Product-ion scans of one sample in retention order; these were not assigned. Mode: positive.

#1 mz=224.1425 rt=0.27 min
165.068,41 165.056,100 155.978,19 149.026,19 121.075,18 121.064,57 119.048,56 95.049,22 93.070,62 91.054,60

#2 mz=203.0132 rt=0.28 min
172.083,26 145.948,25 141.973,28 132.978,38 131.974,100 118.946,23 117.068,34 113.961,50 91.942,24 84.971,23

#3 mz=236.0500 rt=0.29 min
202.999,25 194.994,52 193.033,69 176.983,56 175.028,100 159.968,25 148.989,35 132.995,24 125.002,97 88.946,31

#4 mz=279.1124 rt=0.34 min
236.033,34 219.059,15 203.000,18 194.995,17 178.999,14 176.984,73 154.079,16 153.955,45 149.023,100 136.952,19

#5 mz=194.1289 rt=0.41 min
177.091,17 176.074,19 166.032,16 149.015,20 149.002,19 138.066,34 136.046,23 135.045,100 108.968,16 80.946,14

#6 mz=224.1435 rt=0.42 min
165.054,100 156.994,11 121.068,58 103.070,11 103.055,14 95.050,19 93.080,14 93.069,51 91.054,34 90.041,13

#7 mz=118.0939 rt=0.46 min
116.169,21 107.163,24 88.626,100

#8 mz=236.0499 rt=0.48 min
194.999,47 194.993,68 194.032,48 176.998,100 176.982,59 175.018,65 162.960,55 152.998,57 135.968,52 90.944,45

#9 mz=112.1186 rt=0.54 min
107.013,17 106.022,16 98.016,14 97.065,20 97.012,34 96.012,30 89.041,15 85.083,14 84.094,14 84.080,100

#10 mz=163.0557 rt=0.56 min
145.034,67 137.046,35 135.052,100 125.058,34 122.031,34 109.026,35 102.948,35 100.038,38 84.959,55 81.035,35

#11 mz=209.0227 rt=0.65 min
182.082,15 178.095,21 161.106,17 152.062,18 123.961,19 122.926,100 121.968,20 120.016,16 115.040,23 110.061,15

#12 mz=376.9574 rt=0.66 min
339.096,8 236.082,8 231.988,17 209.009,100 208.970,50 208.881,16 206.883,23 205.156,8 124.924,8 122.925,36

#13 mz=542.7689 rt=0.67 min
298.984,35 291.975,26 236.081,84 231.988,29 222.985,39 214.842,54 212.849,100 208.970,34 198.125,50 175.121,25

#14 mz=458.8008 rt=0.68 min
457.195,100 439.199,44 421.174,54 260.135,30 216.065,24 212.842,24 198.126,79 184.077,33 175.119,31 162.046,23

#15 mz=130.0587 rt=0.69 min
85.048,7 85.028,5 84.054,16 84.044,100

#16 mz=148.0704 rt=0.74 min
130.050,11 102.055,13 85.048,6 85.029,4 84.045,100

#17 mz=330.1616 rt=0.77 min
149.064,7 148.084,5 148.061,100 147.076,4 130.050,32 102.055,17 84.044,41

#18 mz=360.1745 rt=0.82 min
183.087,32 165.079,9 163.061,76 145.049,100 127.038,36 109.029,11 99.044,8 97.028,26 91.039,9 85.028,78

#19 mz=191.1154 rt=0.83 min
175.080,4 174.093,11 174.078,56 173.090,6 156.065,5 146.082,7 130.049,33 128.069,62 85.047,5 84.045,100

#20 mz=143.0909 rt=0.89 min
101.072,6 98.081,15 97.097,3 97.076,100 86.063,3

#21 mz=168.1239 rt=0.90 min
154.095,25 153.091,100 139.054,8 136.089,8 121.067,8 113.034,8 110.048,10 109.066,8 109.038,14 84.080,11

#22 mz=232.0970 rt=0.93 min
187.079,15 186.102,5 186.077,100 172.062,34 168.068,7 158.080,8 140.068,5 127.033,8 126.055,4 96.082,9

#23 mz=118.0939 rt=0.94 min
105.055,48 105.036,52 98.988,65 98.981,100 96.011,71 88.931,40 83.019,56

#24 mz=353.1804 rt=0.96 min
317.132,100 281.112,36 269.112,71 268.124,35 256.082,29 238.077,22 236.149,41 208.060,35 174.075,63 128.070,35

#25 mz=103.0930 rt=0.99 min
87.049,100 86.063,66 71.998,49

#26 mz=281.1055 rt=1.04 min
279.096,61 262.068,13 238.053,15 219.058,35 154.964,16 153.955,19 149.048,13 149.024,100 149.000,13 128.033,27

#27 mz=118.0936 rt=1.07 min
105.956,97 98.981,100 92.049,71

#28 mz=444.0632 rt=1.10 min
398.161,10 398.145,7 380.155,10 325.063,6 325.045,31 213.015,23 195.001,6 118.087,100 98.032,11 97.028,41

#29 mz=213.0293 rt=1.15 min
155.081,32 150.969,22 148.153,27 127.040,35 127.030,32 118.089,22 113.035,22 111.068,23 86.058,26 85.032,100

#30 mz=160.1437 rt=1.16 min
158.111,19 145.056,7 142.048,9 127.086,7 116.070,16 112.076,33 102.967,10 101.059,100 100.988,7 84.043,28

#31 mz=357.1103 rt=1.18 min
313.141,33 313.097,100 312.139,19 295.091,27 295.086,29 285.102,13 253.063,17 209.005,16 136.068,13 118.088,12

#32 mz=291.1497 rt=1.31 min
273.116,17 256.094,30 230.077,18 228.096,24 215.067,14 175.118,100 144.067,14 144.058,14 115.086,17 114.053,14

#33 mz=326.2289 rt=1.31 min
283.220,11 282.217,87 223.146,100 222.133,7 182.049,7 131.976,6 112.051,40 95.067,11 95.058,11 95.023,12

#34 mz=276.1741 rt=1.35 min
259.125,30 258.141,28 195.113,54 176.985,88 153.103,31 147.113,43 129.102,100 112.076,33 100.076,51 84.044,38

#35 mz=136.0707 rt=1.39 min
128.044,64 123.940,33 119.034,79 116.071,67 113.071,27 107.049,100 74.906,18

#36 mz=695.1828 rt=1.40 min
349.072,13 348.071,100 137.062,5 136.062,45

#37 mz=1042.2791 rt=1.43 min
696.141,5 695.132,24 349.072,18 348.132,5 348.070,100 136.062,8

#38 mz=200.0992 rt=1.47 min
198.084,15 159.967,21 148.996,11 148.985,11 147.968,15 142.051,16 142.013,14 141.012,100 132.993,12 84.960,11

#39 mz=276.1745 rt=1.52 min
257.119,23 236.035,31 202.999,59 194.997,34 194.083,23 176.980,100 158.983,23 149.024,24 132.996,27 130.048,26

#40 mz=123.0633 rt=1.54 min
106.029,6 105.046,9 96.059,3 96.043,21 95.060,3 81.052,18 80.049,100 78.034,20

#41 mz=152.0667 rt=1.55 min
135.029,39 128.047,25 128.028,20 106.064,100

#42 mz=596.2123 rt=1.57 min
502.657,10 407.033,13 364.090,35 364.063,81 233.112,56 228.024,10 212.007,11 198.081,15 190.016,10 152.057,100

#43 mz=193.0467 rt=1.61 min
157.012,17 140.009,11 139.003,46 135.053,9 135.043,18 129.018,100 112.011,10 111.006,44 107.049,18 87.010,9

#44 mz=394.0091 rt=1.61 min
310.135,27 268.140,52 250.127,84 208.061,27 198.071,40 197.095,28 187.064,31 152.069,39 151.089,32 86.064,100

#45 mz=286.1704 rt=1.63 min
252.097,40 251.112,32 227.118,35 227.103,95 181.099,34 158.094,43 154.076,33 154.059,100 116.072,69 84.043,58

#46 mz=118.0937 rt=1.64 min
115.877,20 91.948,73 91.053,100 90.945,70 83.942,28

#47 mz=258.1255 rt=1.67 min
241.080,23 223.071,9 213.089,6 195.077,12 167.080,8 147.078,15 131.053,11 130.049,80 129.065,21 84.045,100

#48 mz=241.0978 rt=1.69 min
177.984,16 167.075,24 161.071,18 136.073,19 130.050,69 124.998,16 97.046,15 96.087,14 95.049,16 84.044,100

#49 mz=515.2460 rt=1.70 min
259.114,12 258.109,100 255.097,7 241.082,23 240.099,9 147.079,5 130.050,9 129.064,6 126.057,5 84.044,13

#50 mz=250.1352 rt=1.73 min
248.115,11 233.109,18 233.092,15 232.107,86 187.090,16 130.048,15 123.053,13 121.076,100 104.047,10 84.044,16

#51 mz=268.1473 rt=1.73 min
250.119,18 232.107,43 187.086,14 137.046,24 130.050,22 123.068,27 122.060,32 121.076,100 94.065,65 84.044,21

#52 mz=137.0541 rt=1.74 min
123.086,9 120.065,9 119.048,16 119.033,52 111.023,10 110.061,9 110.036,100 94.041,40 91.053,8 82.043,8

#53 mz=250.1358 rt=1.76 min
233.092,21 232.108,45 187.085,25 186.101,10 122.079,9 121.076,100 104.050,17 91.054,10 89.038,10 84.044,9

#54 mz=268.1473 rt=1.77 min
250.119,14 233.092,15 232.108,50 187.086,13 130.050,19 123.067,26 122.060,36 121.076,100 94.065,73 84.045,26

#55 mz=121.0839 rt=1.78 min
121.088,94 106.065,32 105.059,64 105.049,53 104.050,57 94.066,100 91.054,49 89.038,32 81.034,37 77.038,85

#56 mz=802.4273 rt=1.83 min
537.262,6 536.252,10 535.253,31 535.227,6 269.131,21 268.129,100 251.129,6 250.118,74 232.108,16 121.075,8

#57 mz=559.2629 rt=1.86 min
269.131,13 268.151,12 268.129,100 251.121,18 250.119,84 232.109,21 187.083,6 123.068,10 121.075,26 94.067,9

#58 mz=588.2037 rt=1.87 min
571.154,100 570.149,49 553.148,47 322.047,60 250.118,85 249.033,36 248.112,37 121.075,64 118.067,30 106.067,56

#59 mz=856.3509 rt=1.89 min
589.162,12 588.160,37 571.158,26 553.163,16 422.137,12 269.131,15 268.129,100 250.139,15 250.117,68 248.115,12

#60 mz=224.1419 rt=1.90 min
222.165,12 168.060,14 165.056,78 121.066,53 95.046,14 93.082,20 93.069,65 92.061,23 91.071,13 91.055,100

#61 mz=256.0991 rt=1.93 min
238.071,51 216.911,34 202.097,47 156.047,35 139.070,27 130.052,28 126.066,100 109.029,30 104.107,46 84.046,45

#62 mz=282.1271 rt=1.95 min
264.095,31 219.079,63 175.086,32 153.066,52 137.047,52 136.039,34 135.055,51 130.050,58 108.046,38 84.044,100

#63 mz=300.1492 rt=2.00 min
247.081,50 165.075,92 163.060,38 147.071,38 147.069,43 147.065,39 145.052,88 127.040,46 97.028,40 85.027,100

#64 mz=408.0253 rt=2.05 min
325.993,88 308.991,100 308.001,29 307.982,94 226.986,24 225.979,62 208.968,25 207.969,94 190.967,28 179.971,62

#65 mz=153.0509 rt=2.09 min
138.084,6 137.019,11 136.021,24 135.034,6 128.043,9 111.032,10 110.035,100 108.027,6 98.036,9 83.023,6

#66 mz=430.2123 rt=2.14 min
267.119,13 266.115,100 250.114,12 175.083,10 137.070,43 136.060,25 130.068,12 121.076,17 92.050,21 84.044,12

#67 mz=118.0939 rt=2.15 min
103.052,53 98.068,100

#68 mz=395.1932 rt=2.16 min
377.161,32 360.161,22 360.149,28 359.148,100 341.133,21 311.126,59 238.073,29 208.064,21 152.069,25 86.060,22

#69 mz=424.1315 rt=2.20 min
349.071,46 295.060,100 277.049,40 260.020,28 259.039,62 214.018,21 192.032,59 186.022,13 156.012,22 114.000,14

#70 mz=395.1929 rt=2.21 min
377.156,25 359.144,100 323.125,12 311.123,54 256.078,21 238.074,28 216.089,33 208.061,14 130.048,11 86.062,11

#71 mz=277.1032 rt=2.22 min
219.056,16 213.092,20 203.001,21 194.996,29 179.001,14 176.985,100 154.964,18 149.022,37 148.990,18 135.944,16

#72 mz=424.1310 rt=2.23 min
349.069,47 295.060,100 277.051,31 260.022,25 259.038,65 214.018,23 192.034,52 186.023,11 156.011,19 114.001,15

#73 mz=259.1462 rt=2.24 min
259.148,5 214.125,10 213.147,10 213.123,100 196.113,7 195.115,28 178.999,7 176.985,15 84.098,8 84.081,46

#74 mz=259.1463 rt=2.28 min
214.126,15 213.124,100 196.116,4 195.113,35 176.983,4 170.079,5 142.050,4 114.056,4 84.081,69 84.044,5

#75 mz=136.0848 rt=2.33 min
119.071,3 119.049,11 118.065,3 109.065,9 107.049,17 92.057,11 91.054,100

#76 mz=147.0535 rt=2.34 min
131.058,6 121.040,8 120.070,7 119.049,100 118.039,7 105.071,7 92.059,22 91.052,93 89.037,7 84.077,8

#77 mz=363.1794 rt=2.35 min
183.083,11 182.081,100 166.058,7 165.055,63 147.044,10 137.080,6 136.076,64 123.044,23 119.050,19 91.054,13

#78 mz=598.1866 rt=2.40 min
468.257,19 468.223,17 418.077,22 417.072,100 415.068,15 372.070,35 342.013,18 326.073,15 204.072,17 182.079,22

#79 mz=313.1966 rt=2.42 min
182.081,100 165.054,54 136.076,58 132.102,41 123.044,29 119.048,34 107.048,7 95.055,7 91.054,34 86.096,31

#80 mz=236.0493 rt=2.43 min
195.007,46 177.999,26 176.986,49 157.966,22 146.064,34 136.955,39 131.005,35 125.002,100 118.949,21 81.047,23

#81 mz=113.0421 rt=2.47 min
103.067,21 96.030,20 96.015,23 96.007,100 95.026,31 85.074,23

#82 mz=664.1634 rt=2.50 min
543.058,22 542.066,100 524.057,84 429.035,21 428.047,19 428.017,21 348.075,53 232.114,20 232.078,28 136.062,69

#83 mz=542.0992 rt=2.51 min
411.026,26 372.012,32 371.014,35 370.012,35 334.008,51 296.991,39 256.986,100 245.076,22 219.979,47 202.975,28

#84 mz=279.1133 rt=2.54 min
238.048,23 219.059,36 205.018,23 203.001,22 194.993,28 179.001,54 176.982,47 153.956,66 149.023,100 136.954,30

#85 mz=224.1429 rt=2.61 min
194.076,13 182.039,13 166.055,22 165.053,100 121.077,32 121.066,50 93.070,53 91.071,22 91.054,61 79.049,16

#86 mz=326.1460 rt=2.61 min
308.112,48 289.129,25 284.120,27 280.115,100 266.974,32 245.064,27 206.049,27 197.043,29 110.072,28 84.045,27

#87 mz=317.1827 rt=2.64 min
206.887,21 189.112,19 188.153,19 172.139,24 172.100,77 171.114,31 171.090,100 145.085,22 144.087,36 144.083,41

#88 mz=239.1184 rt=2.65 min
223.080,10 222.101,6 222.076,49 193.095,8 175.085,7 130.050,27 111.063,7 110.060,100 108.044,8 84.044,73

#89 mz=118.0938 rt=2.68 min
88.929,100 80.950,84

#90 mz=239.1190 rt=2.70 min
223.080,7 222.076,40 221.092,7 176.070,5 175.087,5 130.050,36 111.064,10 110.060,100 108.044,8 84.044,57

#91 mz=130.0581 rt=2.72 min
112.848,9 85.054,29 84.060,16 84.045,100

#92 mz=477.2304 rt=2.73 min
240.105,12 239.102,100 223.081,6 222.077,20 193.096,7 130.072,3 130.050,10 111.062,4 110.060,43 84.045,10

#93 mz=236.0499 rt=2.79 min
222.075,49 194.999,22 192.073,15 176.990,22 176.979,15 172.955,15 152.997,14 130.050,39 125.003,53 110.061,100

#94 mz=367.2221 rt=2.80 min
362.992,24 352.189,21 350.176,51 301.046,22 248.023,21 205.134,21 186.129,59 165.055,27 129.107,41 84.080,100

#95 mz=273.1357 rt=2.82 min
273.140,33 229.130,26 214.071,53 185.062,24 181.064,32 176.986,100 170.082,26 148.989,25 116.031,39 114.981,39

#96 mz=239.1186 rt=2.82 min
222.079,34 221.092,8 193.099,12 175.088,7 153.957,12 130.050,17 111.063,8 110.059,100 95.011,6 84.044,53

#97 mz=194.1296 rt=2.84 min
192.062,10 186.099,9 135.042,100 128.068,11 108.051,15 107.048,58 90.945,14 88.933,12 79.950,14 77.941,9

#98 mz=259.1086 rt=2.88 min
176.981,9 162.058,10 148.059,24 147.076,30 131.970,10 130.069,8 130.051,50 113.964,8 85.048,8 84.044,100

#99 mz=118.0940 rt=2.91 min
116.547,59 108.995,100 76.626,15 71.851,33

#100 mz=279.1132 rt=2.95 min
219.057,20 194.997,17 179.002,20 176.985,100 173.049,17 153.956,41 149.023,56 148.989,23 136.956,16 118.943,21

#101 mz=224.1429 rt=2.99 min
165.055,100 121.069,64 119.049,28 107.048,28 106.996,18 103.059,25 103.052,25 93.076,31 93.068,62 91.052,65

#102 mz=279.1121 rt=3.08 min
219.058,31 203.007,17 194.996,18 179.000,31 176.984,100 163.976,18 154.962,19 149.027,45 136.952,30 135.944,20

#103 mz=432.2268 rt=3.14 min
430.184,6 266.112,12 251.121,9 250.119,100 233.112,5 232.109,25 187.086,11 122.079,6 121.075,50 104.051,6

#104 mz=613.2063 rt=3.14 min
486.115,14 484.115,49 355.078,34 288.067,15 235.017,22 231.044,100 185.034,13 179.049,22 177.034,62 130.050,12

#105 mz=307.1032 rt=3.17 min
243.043,20 235.020,48 233.057,19 231.044,83 185.039,16 179.049,41 177.033,61 131.044,21 130.050,82 84.045,100

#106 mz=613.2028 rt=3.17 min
613.207,13 595.152,10 485.122,10 484.117,68 355.072,31 235.020,25 232.050,11 231.043,100 179.049,18 177.033,45

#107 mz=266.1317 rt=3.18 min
248.102,21 203.084,44 175.087,87 147.091,33 137.071,100 130.050,51 121.052,38 120.044,53 92.049,74 84.045,81

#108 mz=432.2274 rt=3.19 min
430.181,4 266.113,8 251.120,14 250.119,100 233.093,7 232.108,32 187.085,7 122.078,6 121.075,39 84.046,4

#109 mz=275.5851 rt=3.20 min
236.033,16 202.995,11 194.996,21 176.985,100 158.974,21 153.957,14 148.995,12 148.991,13 136.952,18 132.996,21

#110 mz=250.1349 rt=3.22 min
233.089,58 232.107,63 205.096,44 175.117,39 175.095,45 175.080,99 175.078,68 121.079,100 118.073,50 92.050,45

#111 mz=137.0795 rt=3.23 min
122.059,7 120.044,13 108.070,11 99.944,11 93.071,4 93.064,8 93.055,11 92.050,100 91.041,10 90.945,14

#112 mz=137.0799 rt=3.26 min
121.064,9 121.052,35 120.042,17 110.059,10 106.953,7 105.038,13 94.026,9 93.054,19 92.050,100 80.944,7

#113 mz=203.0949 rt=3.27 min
184.096,46 175.082,39 147.092,89 136.962,39 136.951,37 130.067,100 118.944,34 103.054,63 92.050,68 84.959,29

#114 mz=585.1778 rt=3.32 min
567.140,40 449.075,45 420.105,33 338.042,50 320.031,38 284.036,40 266.114,100 265.027,40 256.041,43 229.986,33

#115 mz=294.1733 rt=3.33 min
277.148,17 276.146,100 259.140,16 258.136,48 230.139,70 212.127,10 161.068,13 144.104,10 132.098,13 112.039,12

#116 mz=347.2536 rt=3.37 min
243.077,18 215.903,17 199.112,17 188.931,18 173.143,18 152.057,100 129.116,36 129.101,32 107.089,19 92.049,18

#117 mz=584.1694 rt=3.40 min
449.073,39 339.067,26 332.855,28 281.047,26 278.050,30 266.107,100 265.028,29 137.072,48 133.063,25 130.061,27

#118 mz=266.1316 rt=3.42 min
249.088,11 203.083,31 175.087,56 138.074,10 137.070,100 130.050,32 121.050,24 120.043,30 92.050,54 84.044,60
